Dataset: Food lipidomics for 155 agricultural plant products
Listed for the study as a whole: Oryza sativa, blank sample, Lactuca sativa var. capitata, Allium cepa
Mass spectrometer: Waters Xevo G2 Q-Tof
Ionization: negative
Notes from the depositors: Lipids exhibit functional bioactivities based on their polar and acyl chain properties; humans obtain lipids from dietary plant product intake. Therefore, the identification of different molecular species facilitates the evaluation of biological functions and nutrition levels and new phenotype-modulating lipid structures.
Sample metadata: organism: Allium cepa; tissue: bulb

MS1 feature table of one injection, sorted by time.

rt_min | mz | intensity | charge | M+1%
12.73 | 697.4759 | 4.3e2 | 1 | 52
12.73 | 672.4715 | 4.5e2 | 1 | 40
12.73 | 100.9369 | 3.9e2 | - | -
12.73 | 789.3928 | 2.5e2 | - | -
12.74 | 134.0346 | 3.4e2 | - | -
12.74 | 197.8112 | 2.0e2 | - | -
12.74 | 127.0514 | 2.2e2 | - | -
12.75 | 692.4433 | 3.8e2 | - | -
12.76 | 144.8805 | 5.2e2 | - | -
12.76 | 694.4577 | 4.1e2 | - | -
12.76 | 123.0562 | 3.2e2 | - | -
12.76 | 261.8874 | 1.9e2 | - | -
12.76 | 791.4209 | 2.4e2 | - | -
12.76 | 187.9422 | 4.5e2 | - | -
12.76 | 121.0322 | 2.9e2 | - | -
12.77 | 324.7180 | 2.5e2 | - | -
12.78 | 219.8465 | 5.1e2 | - | -
12.78 | 136.0498 | 2.0e2 | - | -
12.78 | 174.9519 | 2.6e2 | - | -
12.79 | 320.7199 | 4.8e2 | - | -
12.79 | 672.4625 | 3.6e2 | - | -
12.79 | 142.8833 | 3.0e2 | - | -
12.80 | 221.8430 | 3.5e2 | - | -
12.80 | 696.4782 | 3.0e2 | - | -
12.81 | 324.7097 | 3.3e2 | - | -
12.81 | 695.4650 | 5.0e2 | - | -
12.81 | 148.0556 | 2.7e2 | - | -
12.81 | 789.3992 | 2.2e2 | - | -
12.82 | 174.9533 | 5.2e2 | - | -
12.82 | 322.7135 | 4.5e2 | - | -
12.82 | 692.4485 | 3.0e2 | - | -
12.82 | 231.9319 | 2.3e2 | - | -
12.82 | 170.8721 | 2.1e2 | - | -
12.82 | 261.8958 | 2.7e2 | - | -
12.82 | 673.4777 | 1.8e2 | - | -
12.83 | 142.8801 | 3.3e2 | - | -
12.83 | 137.0364 | 3.0e2 | - | -
12.83 | 182.8351 | 2.9e2 | - | -
12.83 | 157.9290 | 2.7e2 | - | -
12.83 | 698.4876 | 2.1e2 | - | -
12.84 | 324.7141 | 1.9e2 | - | -
12.84 | 401.9298 | 1.8e2 | - | -
12.85 | 138.0215 | 4.3e2 | - | -
12.85 | 699.4972 | 2.2e2 | - | -
12.85 | 673.4922 | 2.0e2 | - | -
12.85 | 100.9358 | 3.0e2 | - | -
12.86 | 162.8410 | 3.8e2 | - | -
12.86 | 226.8976 | 2.4e2 | - | -
12.86 | 158.9731 | 2.1e2 | - | -
12.86 | 304.9196 | 2.0e2 | - | -
12.87 | 219.8468 | 3.4e2 | - | -
12.87 | 142.8839 | 3.0e2 | - | -
12.87 | 123.0542 | 2.9e2 | - | -
12.88 | 695.4715 | 4.6e2 | - | -
12.88 | 180.9140 | 2.1e2 | - | -
12.88 | 132.8673 | 2.1e2 | - | -
12.88 | 106.0403 | 2.9e2 | - | -
12.88 | 164.8396 | 1.9e2 | - | -
12.89 | 146.9632 | 2.2e2 | - | -
12.89 | 221.8394 | 2.2e2 | - | -
12.90 | 672.4644 | 4.2e2 | - | -
12.90 | 144.8831 | 3.9e2 | - | -
12.91 | 670.4538 | 6.6e2 | - | -
12.91 | 261.8986 | 2.0e2 | - | -
12.92 | 304.9123 | 5.1e2 | - | -
12.92 | 158.9764 | 2.3e2 | - | -
12.92 | 137.0096 | 2.1e2 | - | -
12.93 | 142.8821 | 2.3e2 | - | -
12.93 | 134.8627 | 3.7e2 | - | -
12.93 | 696.4660 | 2.2e2 | - | -
12.94 | 320.7132 | 6.0e2 | - | -
12.94 | 146.9670 | 2.6e2 | - | -
12.95 | 221.8414 | 3.8e2 | - | -
12.95 | 692.4461 | 2.8e2 | - | -
12.95 | 136.0521 | 2.2e2 | - | -
12.95 | 120.0557 | 2.1e2 | - | -
12.95 | 210.9482 | 1.8e2 | - | -
12.97 | 695.4612 | 5.6e2 | - | -
12.97 | 693.4564 | 4.5e2 | - | -
12.97 | 130.9680 | 3.8e2 | - | -
12.97 | 391.0298 | 2.4e2 | - | -
12.98 | 170.8667 | 3.9e2 | - | -
12.98 | 324.7116 | 1.9e2 | - | -
12.98 | 134.0306 | 4.3e2 | - | -
12.99 | 188.9742 | 2.3e2 | - | -
12.99 | 134.0364 | 4.3e2 | - | -
12.99 | 320.7188 | 5.8e2 | - | -
13.00 | 219.8438 | 5.4e2 | - | -
13.00 | 190.9266 | 3.6e2 | - | -
13.00 | 102.9513 | 2.8e2 | - | -
13.00 | 318.9292 | 2.0e2 | - | -
13.01 | 146.9363 | 3.2e2 | - | -
13.01 | 693.4331 | 2.7e2 | - | -
13.01 | 142.8839 | 2.3e2 | - | -
13.01 | 324.7187 | 2.2e2 | - | -
13.02 | 130.9651 | 5.3e2 | - | -
13.02 | 146.9664 | 4.5e2 | - | -
13.02 | 153.8984 | 2.2e2 | - | -
13.03 | 160.8430 | 4.8e2 | - | -
13.03 | 170.8687 | 1.9e2 | - | -
13.04 | 322.7177 | 5.5e2 | - | -
13.04 | 180.9211 | 5.3e2 | - | -
13.04 | 137.0088 | 5.2e2 | - | -
13.04 | 318.7144 | 2.0e2 | - | -
13.04 | 322.7097 | 4.0e2 | - | -
13.05 | 693.4427 | 5.4e2 | - | -
13.05 | 162.8379 | 3.4e2 | - | -
13.05 | 142.8815 | 2.7e2 | - | -
13.05 | 182.9204 | 5.0e2 | - | -
13.05 | 180.9263 | 4.1e2 | - | -
13.05 | 143.8625 | 2.1e2 | - | -
13.05 | 261.8918 | 1.9e2 | - | -
13.06 | 144.8803 | 2.2e2 | - | -
13.07 | 146.9615 | 3.8e2 | - | -
13.07 | 695.4755 | 2.6e2 | - | -
13.08 | 252.9981 | 1.9e2 | - | -
13.09 | 162.8398 | 4.5e2 | - | -
13.09 | 136.8628 | 3.4e2 | - | -
13.09 | 106.0424 | 1.9e2 | - | -
13.09 | 670.4468 | 5.1e2 | - | -
13.09 | 146.9362 | 4.2e2 | - | -
13.09 | 182.8378 | 2.8e2 | - | -
13.09 | 189.8563 | 2.6e2 | - | -
13.10 | 219.8434 | 4.0e2 | - | -
13.10 | 142.8829 | 3.3e2 | - | -
13.10 | 136.8664 | 3.2e2 | - | -
13.10 | 134.0337 | 1.8e2 | - | -
13.11 | 106.0378 | 3.1e2 | - | -
13.11 | 318.7198 | 2.4e2 | - | -
13.12 | 693.4480 | 3.8e2 | - | -
13.12 | 304.9113 | 2.7e2 | - | -
13.12 | 144.8796 | 3.1e2 | - | -
13.13 | 320.7141 | 4.6e2 | - | -
13.13 | 210.9523 | 3.2e2 | - | -
13.13 | 180.9229 | 6.6e2 | - | -
13.13 | 671.4544 | 5.9e2 | - | -
13.13 | 187.8567 | 3.0e2 | - | -
13.14 | 168.9042 | 2.2e2 | - | -
13.14 | 322.7177 | 4.5e2 | - | -
13.15 | 142.8784 | 2.0e2 | - | -
13.15 | 146.9659 | 4.3e2 | - | -
13.15 | 148.0517 | 3.2e2 | - | -
13.16 | 221.8458 | 3.2e2 | - | -
13.16 | 130.9682 | 2.9e2 | - | -
13.16 | 228.9820 | 2.0e2 | - | -
13.17 | 672.4816 | 2.2e2 | - | -
13.17 | 130.0405 | 2.5e2 | - | -
13.18 | 210.9485 | 4.2e2 | - | -
13.18 | 166.9079 | 2.2e2 | - | -
13.18 | 303.9396 | 2.0e2 | - | -
13.18 | 182.9224 | 6.3e2 | - | -
13.19 | 178.9763 | 3.6e2 | - | -
13.19 | 130.9659 | 2.3e2 | - | -
13.20 | 132.8658 | 6.6e2 | - | -
13.20 | 162.8419 | 3.2e2 | - | -
13.21 | 669.4526 | 4.8e2 | - | -
13.21 | 168.9076 | 2.6e2 | - | -
13.21 | 219.8400 | 2.4e2 | - | -
13.21 | 228.9812 | 2.4e2 | - | -
13.21 | 326.7068 | 2.4e2 | - | -
13.21 | 141.8677 | 1.8e2 | - | -
13.22 | 136.8663 | 2.8e2 | - | -
13.23 | 320.7205 | 4.5e2 | - | -
13.23 | 109.0456 | 2.5e2 | - | -
13.23 | 189.8587 | 2.0e2 | - | -
13.23 | 219.8465 | 5.3e2 | - | -
13.23 | 187.8611 | 3.4e2 | - | -
13.23 | 203.9410 | 1.9e2 | - | -
13.24 | 162.8351 | 4.1e2 | - | -
13.24 | 320.7140 | 3.8e2 | - | -
13.24 | 142.8821 | 2.4e2 | - | -
13.24 | 691.4287 | 1.9e2 | - | -
13.25 | 144.8783 | 1.9e2 | - | -
13.25 | 693.4636 | 3.4e2 | - | -
13.26 | 322.7150 | 5.8e2 | - | -
13.26 | 148.0497 | 2.0e2 | - | -
13.27 | 234.7614 | 2.8e2 | - | -
13.27 | 144.8810 | 3.3e2 | - | -
13.27 | 206.9669 | 2.0e2 | - | -
13.27 | 234.7668 | 1.8e2 | - | -
13.27 | 320.7186 | 2.8e2 | - | -
13.28 | 189.8613 | 4.4e2 | - | -
13.28 | 136.8623 | 6.1e2 | - | -
13.29 | 219.8407 | 3.6e2 | - | -
13.29 | 252.9935 | 4.6e2 | - | -
13.30 | 106.0412 | 3.7e2 | - | -
13.30 | 232.7631 | 3.0e2 | - | -
13.31 | 146.9628 | 2.3e2 | - | -
13.31 | 160.8424 | 4.9e2 | - | -
13.31 | 205.9364 | 1.8e2 | - | -
13.31 | 253.0005 | 2.5e2 | - | -
13.31 | 184.9157 | 2.0e2 | - | -
13.32 | 210.9505 | 4.5e2 | - | -
13.32 | 276.7454 | 3.3e2 | - | -
13.33 | 232.7643 | 6.0e2 | - | -
13.33 | 669.4457 | 3.7e2 | - | -
13.33 | 320.7186 | 3.1e2 | - | -
13.33 | 228.9796 | 3.0e2 | - | -
13.33 | 234.7612 | 3.0e2 | - | -
13.35 | 137.0027 | 3.5e2 | - | -
13.35 | 160.8398 | 2.8e2 | - | -
13.35 | 123.0571 | 1.9e2 | - | -
13.36 | 228.9773 | 4.2e2 | - | -
13.36 | 142.8799 | 2.2e2 | - | -
13.36 | 221.8431 | 3.6e2 | - | -
13.36 | 184.9160 | 2.2e2 | - | -
13.37 | 160.8441 | 3.9e2 | - | -
13.38 | 178.9759 | 3.2e2 | - | -
13.38 | 212.8940 | 2.3e2 | - | -
13.39 | 130.0422 | 2.1e2 | - | -
13.39 | 669.4453 | 3.2e2 | - | -
13.39 | 206.9719 | 2.7e2 | - | -
13.40 | 187.8610 | 3.0e2 | - | -
13.40 | 176.8455 | 6.7e2 | - | -
13.40 | 144.8830 | 3.5e2 | - | -
13.40 | 123.9027 | 2.2e2 | - | -
13.40 | 146.9607 | 1.8e2 | - | -
13.41 | 168.9065 | 2.7e2 | - | -
13.41 | 276.7431 | 6.2e2 | - | -
13.41 | 106.0395 | 2.3e2 | - | -
13.42 | 256.9560 | 1.8e2 | - | -
13.43 | 320.7150 | 3.6e2 | - | -
13.43 | 232.7611 | 5.2e2 | - | -
13.43 | 187.8565 | 2.4e2 | - | -
13.44 | 184.9187 | 3.7e2 | - | -
13.44 | 178.9821 | 2.5e2 | - | -
13.44 | 276.7393 | 2.8e2 | - | -
13.44 | 174.9557 | 4.0e2 | - | -
13.45 | 341.0467 | 2.0e2 | - | -
13.45 | 136.0544 | 2.6e2 | - | -
13.46 | 142.8828 | 2.4e2 | - | -
13.46 | 210.8979 | 3.0e2 | - | -
13.47 | 210.9490 | 4.5e2 | - | -
13.47 | 142.8788 | 2.7e2 | - | -
13.47 | 691.4222 | 2.8e2 | - | -
13.47 | 141.8661 | 1.8e2 | - | -
13.48 | 230.7680 | 4.2e2 | - | -
13.48 | 234.7592 | 3.5e2 | - | -
13.49 | 228.9806 | 2.4e2 | - | -
13.50 | 160.8451 | 5.8e2 | - | -
13.50 | 210.8940 | 1.8e2 | - | -
13.50 | 219.8436 | 4.9e2 | - | -
13.51 | 180.8410 | 6.0e2 | - | -
13.51 | 174.9541 | 3.5e2 | - | -
13.51 | 142.8825 | 5.7e2 | - | -
13.51 | 322.7130 | 3.3e2 | - | -
13.51 | 206.9764 | 3.3e2 | - | -
13.51 | 210.9541 | 3.2e2 | - | -
13.51 | 203.9334 | 2.0e2 | - | -
13.51 | 278.8181 | 1.8e2 | - | -
13.52 | 230.7652 | 4.1e2 | - | -
13.53 | 221.8423 | 3.3e2 | - | -
13.53 | 197.8109 | 2.5e2 | - | -
13.54 | 219.8452 | 4.8e2 | - | -
13.54 | 206.9686 | 4.3e2 | - | -
13.54 | 137.0078 | 2.3e2 | - | -
13.54 | 184.9502 | 1.7e2 | - | -
13.55 | 221.8457 | 2.6e2 | - | -
13.56 | 230.7693 | 2.6e2 | - | -
13.56 | 280.8170 | 2.4e2 | - | -
13.56 | 236.7572 | 2.7e2 | - | -
13.57 | 278.7377 | 4.5e2 | - | -
13.57 | 320.7139 | 3.7e2 | - | -
13.57 | 142.8791 | 2.3e2 | - | -
13.58 | 232.7612 | 5.3e2 | - | -
13.58 | 182.8379 | 2.0e2 | - | -
13.58 | 205.9387 | 2.8e2 | - | -
13.59 | 168.9044 | 1.9e2 | - | -
13.59 | 274.7391 | 1.8e2 | - | -
13.59 | 102.9487 | 2.9e2 | - | -
13.60 | 234.7616 | 4.1e2 | - | -
13.60 | 320.7210 | 3.2e2 | - | -
13.61 | 160.8445 | 2.8e2 | - | -
13.62 | 320.7136 | 6.6e2 | - | -
13.62 | 234.7661 | 3.6e2 | - | -
13.62 | 341.0513 | 2.5e2 | - | -
13.63 | 162.8376 | 5.8e2 | - | -
13.63 | 174.9585 | 2.9e2 | - | -
13.63 | 136.8626 | 5.8e2 | - | -
13.63 | 276.7416 | 4.4e2 | - | -
13.64 | 142.8804 | 2.6e2 | - | -
13.64 | 324.7179 | 1.9e2 | - | -
13.64 | 322.7147 | 4.0e2 | - | -
13.64 | 203.9399 | 2.9e2 | - | -
13.65 | 137.0101 | 2.8e2 | - | -
13.65 | 166.9080 | 2.1e2 | - | -
13.65 | 670.4573 | 2.0e2 | - | -
13.66 | 180.8393 | 6.1e2 | - | -
13.66 | 166.9055 | 3.8e2 | - | -
13.66 | 106.0418 | 2.5e2 | - | -
13.66 | 320.7257 | 4.8e2 | - | -
13.66 | 197.8089 | 2.5e2 | - | -
13.67 | 230.7605 | 2.3e2 | - | -
13.67 | 320.7160 | 2.0e2 | - | -
13.68 | 234.7613 | 5.2e2 | - | -
13.68 | 669.4536 | 3.3e2 | - | -
13.68 | 168.9099 | 1.9e2 | - | -
13.68 | 102.9494 | 1.8e2 | - | -
13.68 | 142.8852 | 1.9e2 | - | -
13.68 | 322.7145 | 4.0e2 | - | -
13.68 | 282.8181 | 2.5e2 | - | -
13.68 | 228.9732 | 2.5e2 | - | -
13.69 | 341.0523 | 3.3e2 | - | -
13.70 | 162.8374 | 5.3e2 | - | -
13.70 | 144.8836 | 1.8e2 | - | -
13.71 | 184.9199 | 1.9e2 | - | -
13.71 | 160.8438 | 3.1e2 | - | -
13.71 | 230.7667 | 2.8e2 | - | -
13.71 | 148.0518 | 2.4e2 | - | -
13.71 | 197.8048 | 2.0e2 | - | -
13.72 | 106.0371 | 4.3e2 | - | -
13.72 | 318.7164 | 1.9e2 | - | -
13.73 | 221.8431 | 4.2e2 | - | -
13.73 | 168.9084 | 3.2e2 | - | -
13.73 | 206.9806 | 4.5e2 | - | -
13.73 | 187.8610 | 2.5e2 | - | -
13.73 | 295.0432 | 2.7e2 | - | -
13.75 | 178.9767 | 3.2e2 | - | -
13.75 | 162.8404 | 2.1e2 | - | -
13.75 | 206.9731 | 1.9e2 | - | -
13.75 | 137.0058 | 1.8e2 | - | -
13.75 | 180.8389 | 5.6e2 | - | -
13.75 | 669.4580 | 4.1e2 | - | -
13.76 | 276.7370 | 5.4e2 | - | -
13.76 | 278.7407 | 3.9e2 | - | -
13.77 | 106.0390 | 4.6e2 | - | -
13.77 | 228.9845 | 2.4e2 | - | -
13.78 | 230.7681 | 3.8e2 | - | -
13.78 | 141.8686 | 1.9e2 | - | -
13.78 | 261.8936 | 2.4e2 | - | -
13.78 | 148.0525 | 2.2e2 | - | -
13.79 | 136.8634 | 4.0e2 | - | -
13.79 | 197.8061 | 3.2e2 | - | -
13.79 | 168.9048 | 2.8e2 | - | -
13.79 | 134.0418 | 2.0e2 | - | -
13.79 | 144.8838 | 3.5e2 | - | -
13.79 | 341.0466 | 2.5e2 | - | -
13.80 | 137.0083 | 3.3e2 | - | -
13.80 | 203.9400 | 1.9e2 | - | -
13.81 | 162.8365 | 1.9e2 | - | -
13.81 | 276.7422 | 4.4e2 | - | -
13.81 | 166.9085 | 3.4e2 | - | -
13.81 | 106.0426 | 2.4e2 | - | -
13.82 | 139.8975 | 5.8e2 | - | -
13.82 | 123.0534 | 3.4e2 | - | -
13.83 | 210.9466 | 6.2e2 | - | -
13.84 | 252.9981 | 2.6e2 | - | -
13.84 | 669.4368 | 1.9e2 | - | -
13.84 | 178.9768 | 3.0e2 | - | -
13.85 | 219.8466 | 4.9e2 | - | -
13.85 | 144.8813 | 3.8e2 | - | -
13.85 | 234.7613 | 3.7e2 | - | -
13.85 | 206.9730 | 2.5e2 | - | -
13.85 | 276.7357 | 2.4e2 | - | -
13.85 | 691.4422 | 1.7e2 | - | -
13.86 | 232.7652 | 5.6e2 | - | -
13.86 | 256.9577 | 2.3e2 | - | -
13.86 | 228.9780 | 2.5e2 | - | -
13.86 | 197.8139 | 1.9e2 | - | -
13.87 | 210.9531 | 5.9e2 | - | -
13.87 | 324.7137 | 3.4e2 | - | -
13.87 | 139.8978 | 3.1e2 | - | -
13.87 | 182.9518 | 2.1e2 | - | -
13.87 | 137.0108 | 2.3e2 | - | -
13.88 | 276.7412 | 4.2e2 | - | -
13.88 | 136.8632 | 3.6e2 | - | -
13.89 | 106.0464 | 1.9e2 | - | -
13.89 | 123.0541 | 2.6e2 | - | -
13.89 | 162.8378 | 2.4e2 | - | -
13.90 | 219.8448 | 4.9e2 | - | -
13.90 | 234.7622 | 3.0e2 | - | -
13.90 | 671.4621 | 1.9e2 | - | -
13.90 | 318.7118 | 2.2e2 | - | -
13.90 | 110.0443 | 2.6e2 | - | -
13.90 | 142.8851 | 2.2e2 | - | -
13.91 | 252.9942 | 3.2e2 | - | -
13.92 | 182.9212 | 4.8e2 | - | -
13.92 | 206.9697 | 3.7e2 | - | -
13.93 | 195.8125 | 3.1e2 | - | -
13.93 | 162.8374 | 2.3e2 | - | -
13.93 | 228.9746 | 2.4e2 | - | -
13.94 | 180.8369 | 5.0e2 | - | -
13.94 | 669.4490 | 2.6e2 | 1 | 61
13.94 | 132.8658 | 5.2e2 | - | -
13.94 | 178.9760 | 3.3e2 | - | -
13.94 | 144.8800 | 2.8e2 | - | -
13.94 | 142.8801 | 2.6e2 | - | -
13.94 | 164.8377 | 1.8e2 | - | -
13.96 | 278.7445 | 5.1e2 | - | -
13.96 | 160.8416 | 3.2e2 | - | -
13.96 | 232.7672 | 5.3e2 | - | -
13.96 | 320.7227 | 3.6e2 | - | -
13.96 | 322.7150 | 3.6e2 | - | -
13.96 | 166.9039 | 2.6e2 | - | -
13.97 | 234.7588 | 3.0e2 | - | -
13.97 | 137.0080 | 2.9e2 | - | -
13.97 | 197.8045 | 6.0e2 | - | -
13.97 | 141.8676 | 2.0e2 | - | -
13.98 | 324.7139 | 2.6e2 | - | -
13.98 | 174.9536 | 2.2e2 | - | -
